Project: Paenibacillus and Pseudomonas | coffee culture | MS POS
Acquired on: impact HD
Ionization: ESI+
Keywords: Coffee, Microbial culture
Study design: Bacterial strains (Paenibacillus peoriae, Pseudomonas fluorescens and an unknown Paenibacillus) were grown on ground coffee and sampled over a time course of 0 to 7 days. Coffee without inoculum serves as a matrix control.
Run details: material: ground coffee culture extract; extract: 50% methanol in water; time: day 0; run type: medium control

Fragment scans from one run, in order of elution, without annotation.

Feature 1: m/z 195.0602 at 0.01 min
68.9932 2
83.0122 6
108.9976 4
110.0294 24
111.0137 1
111.0317 1
123.0032 15
132.9212 2
138.0296 100
139.0329 5
150.9348 2
195.0602 30

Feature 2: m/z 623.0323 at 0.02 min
331.9406 7
351.9475 7
353.9445 6
393.9602 15
413.9675 8
415.9622 10
455.9818 15
457.9761 5
475.9878 17
477.9831 31
478.9843 4
540.0023 84
541.0047 9
558.0145 26
623.0322 100

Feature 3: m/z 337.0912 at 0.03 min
98.9309 24
101.9070 18
116.9467 11
119.9191 6
138.0325 8
152.9731 8
179.9356 7
180.9985 8
194.9684 8
195.0595 100
196.0586 10
197.9471 20
215.9585 13
256.9430 8
274.9557 11
277.0515 8
292.9649 13
337.0889 10

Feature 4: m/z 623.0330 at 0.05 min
289.9260 8
331.9387 7
351.9453 7
393.9605 17
413.9666 11
415.9640 11
455.9800 13
457.9765 4
475.9866 18
477.9841 32
540.0029 83
541.0050 9
558.0151 30
623.0330 100

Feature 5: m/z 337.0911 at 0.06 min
98.9321 16
101.9089 11
116.9447 8
134.9602 6
137.9349 7
138.0296 17
139.0373 6
162.9860 6
179.9334 8
195.0607 100
197.9496 14
215.9611 10
256.9469 9
274.9579 8
277.0546 6
292.9680 22
295.0633 7
337.0898 20

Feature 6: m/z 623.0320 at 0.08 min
289.9252 6
331.9382 8
351.9462 6
393.9600 16
413.9669 9
415.9636 12
455.9797 16
475.9874 16
477.9837 34
540.0029 86
541.0048 10
558.0148 30
623.0320 100

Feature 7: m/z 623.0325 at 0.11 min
289.9259 5
291.9227 5
331.9379 8
351.9473 8
353.9430 5
393.9604 15
413.9699 11
415.9622 11
455.9811 16
457.9756 5
475.9879 18
477.9835 32
478.9800 5
540.0031 88
541.0070 10
558.0140 28
623.0322 100

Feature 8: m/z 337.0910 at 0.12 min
98.9314 50
101.9079 22
116.9437 7
134.9624 13
138.0305 19
179.9318 7
195.0603 100
196.0615 18
196.9940 7
197.9462 16
215.9572 10
216.9246 8
252.9505 7
274.9562 10
292.9686 15
293.9702 6
295.0686 9
337.0908 38

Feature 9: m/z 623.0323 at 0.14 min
289.9243 4
331.9393 8
351.9462 7
393.9598 13
413.9666 11
415.9645 11
455.9812 13
457.9763 5
475.9866 15
477.9831 32
540.0029 78
541.0051 7
558.0148 27
623.0318 100

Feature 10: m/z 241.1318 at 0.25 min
94.0182 2
95.9983 5
100.9640 9
104.0640 100
105.0656 4
107.0306 10
108.0369 7
118.9777 15
120.0419 3
121.0435 4
136.9971 3
137.9966 3
149.0507 3
150.0570 7
152.0364 3
160.9955 5
179.0128 4
241.1311 6

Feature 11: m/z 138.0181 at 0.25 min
77.9833 7
78.9925 5
92.0034 47
93.0112 10
94.0188 45
95.0224 3
95.9995 10
106.0247 3
107.0299 11
110.0168 21
122.0165 2
125.0066 4
136.0029 2
138.0177 100

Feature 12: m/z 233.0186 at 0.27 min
94.0192 100
95.0229 8
98.9302 6
100.9628 12
104.0634 15
110.0283 7
118.9784 22
119.9777 5
130.9810 6
136.9038 15
136.9932 10
137.9958 7
138.9932 8
142.9826 10
144.9978 10
159.0176 7
170.9828 5
231.0846 5

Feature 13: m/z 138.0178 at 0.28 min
77.9843 8
78.9929 6
92.0034 35
93.0106 12
94.0192 45
95.9996 17
106.0203 4
107.0307 15
110.0181 24
114.9827 4
120.0404 7
123.0277 3
125.0079 6
138.0183 100

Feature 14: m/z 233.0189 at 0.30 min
94.0192 100
96.0025 4
104.0633 11
110.0284 6
118.9780 7
120.9777 6
120.9955 4
124.0363 41
126.9853 4
136.9040 10
136.9934 17
138.0183 16
142.9820 4
144.9977 22
150.9911 4
154.0006 4
163.0132 10
175.0125 4

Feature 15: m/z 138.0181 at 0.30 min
64.9852 6
77.9841 17
78.9925 11
92.0034 40
93.0099 13
94.0184 64
96.0008 12
107.0323 18
108.0016 9
109.0066 7
110.0183 24
118.9955 24
120.0396 10
122.0192 9
125.0084 6
136.0257 9
136.0361 11
138.0177 100

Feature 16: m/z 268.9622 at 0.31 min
86.9970 5
95.9996 4
110.0277 8
120.0407 4
124.0373 3
130.0601 4
136.0375 5
138.0181 32
138.0560 4
141.0295 27
146.0824 4
165.0697 23
183.0834 13
184.0158 4
202.0280 4
210.0995 7
211.0808 100
212.0847 13

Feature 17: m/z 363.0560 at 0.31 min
95.9990 6
129.0620 5
138.0183 100
160.0041 11
160.9963 5
169.0648 14
171.0119 5
175.9784 7
184.9814 6
187.0165 7
191.0322 5
196.0213 5
197.0360 5
203.0000 7
204.0756 7
228.1191 11
281.0359 5
363.0574 5

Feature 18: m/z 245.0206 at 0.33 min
95.9998 12
100.9644 41
101.9659 11
112.0080 14
118.9786 100
119.9791 13
122.0572 22
124.0367 60
125.0402 11
136.9930 59
137.9956 13
138.0174 13
138.9899 12
142.0006 9
142.9831 15
159.0183 9
160.9974 36
179.0106 27

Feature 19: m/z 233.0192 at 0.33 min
70.0141 7
82.0071 7
92.9983 7
94.0203 8
100.9654 12
110.0287 100
118.9798 23
120.9975 7
124.0364 39
126.0152 12
126.9853 8
136.9934 13
144.9993 19
162.0704 16
163.0133 15
173.0346 7
174.0483 12
191.0483 13

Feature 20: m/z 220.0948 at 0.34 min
107.0306 4
118.9797 5
118.9947 8
120.0407 3
132.0368 3
135.0295 3
136.0245 33
148.0270 81
149.0304 4
159.0320 4
160.0292 83
161.0326 6
163.9663 3
176.0627 12
186.0495 5
187.0563 5
202.0823 21
220.0949 100

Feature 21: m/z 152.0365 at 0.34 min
80.0011 12
92.0039 26
93.0116 11
94.0197 7
106.0222 20
107.0303 20
108.0022 17
109.0092 33
110.0187 16
120.0400 21
122.0208 24
123.0288 13
125.0084 28
133.0150 10
134.0231 22
138.0180 10
150.0566 13
152.0365 100

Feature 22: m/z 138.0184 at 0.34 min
64.9854 7
77.9832 8
79.9997 6
91.9786 11
92.0031 43
93.0116 27
94.0202 47
95.9994 17
107.0280 8
108.0021 16
109.0104 9
110.0183 37
111.9960 7
118.9951 56
120.0002 10
125.0075 7
136.0378 29
138.0184 100

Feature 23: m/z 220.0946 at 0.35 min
98.9309 5
107.0297 6
118.9804 11
118.9938 11
120.0412 5
136.0246 40
136.9927 7
148.0270 100
149.0313 9
160.0291 83
161.0315 7
163.9668 5
176.0647 12
178.9928 7
186.0483 7
187.0564 5
202.0819 26
220.0948 100

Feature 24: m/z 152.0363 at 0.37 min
80.0009 12
92.0032 4
93.0112 4
94.0183 2
106.0224 5
107.0305 3
108.0025 6
109.0100 100
110.0155 9
120.0408 3
122.0213 5
123.0264 2
125.0089 5
134.0219 5
136.0398 3
141.0059 2
150.0569 7
152.0368 27

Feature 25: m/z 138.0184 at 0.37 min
79.9993 9
91.9797 13
92.0032 52
93.0118 77
93.9837 9
94.0187 59
96.0001 16
108.0027 17
109.0084 16
110.0186 60
111.9969 28
118.9950 45
120.0405 17
122.0202 9
123.0304 21
125.0089 22
136.0360 40
138.0188 100

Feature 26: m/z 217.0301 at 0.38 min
98.9306 27
100.9638 16
110.0182 17
116.9458 12
118.9789 41
120.9765 9
124.0251 9
134.9606 9
136.0244 41
136.9921 21
138.9897 10
144.9991 11
148.0270 100
159.0321 9
160.0297 66
176.0647 14
186.0482 8
202.0825 20

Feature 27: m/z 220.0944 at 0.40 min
98.9312 23
107.0304 21
110.0184 27
118.9786 16
118.9946 10
132.0422 14
134.0227 10
136.0251 33
136.9935 11
148.0274 100
149.0307 12
160.0294 72
163.9643 10
176.0735 23
178.9934 12
202.0831 21
218.0940 12
220.0947 92

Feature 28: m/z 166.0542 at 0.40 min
92.0045 14
94.0190 22
106.0210 15
107.0304 88
108.0019 83
109.0091 30
118.9790 21
120.0408 81
121.0485 22
122.0204 52
123.0283 100
133.0139 16
136.9931 15
147.0324 14
148.0406 21
151.0283 40
164.0747 26
166.0545 70

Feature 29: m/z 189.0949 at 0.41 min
86.0488 40
110.0175 14
117.0161 13
118.9778 17
130.0282 14
131.0357 13
132.0437 33
134.0229 30
144.0455 81
145.0501 27
146.0261 14
146.0600 17
148.0422 13
158.0645 19
160.0797 100
161.0381 15
161.0824 21
187.0581 13

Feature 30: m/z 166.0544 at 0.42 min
92.0032 6
94.0200 8
103.0107 52
106.0228 7
107.0303 26
108.0023 37
109.0093 14
120.0408 100
121.0456 11
122.0203 21
123.0285 26
133.0147 7
136.0395 8
147.0331 13
151.0286 8
164.0384 13
164.0750 7
166.0541 26
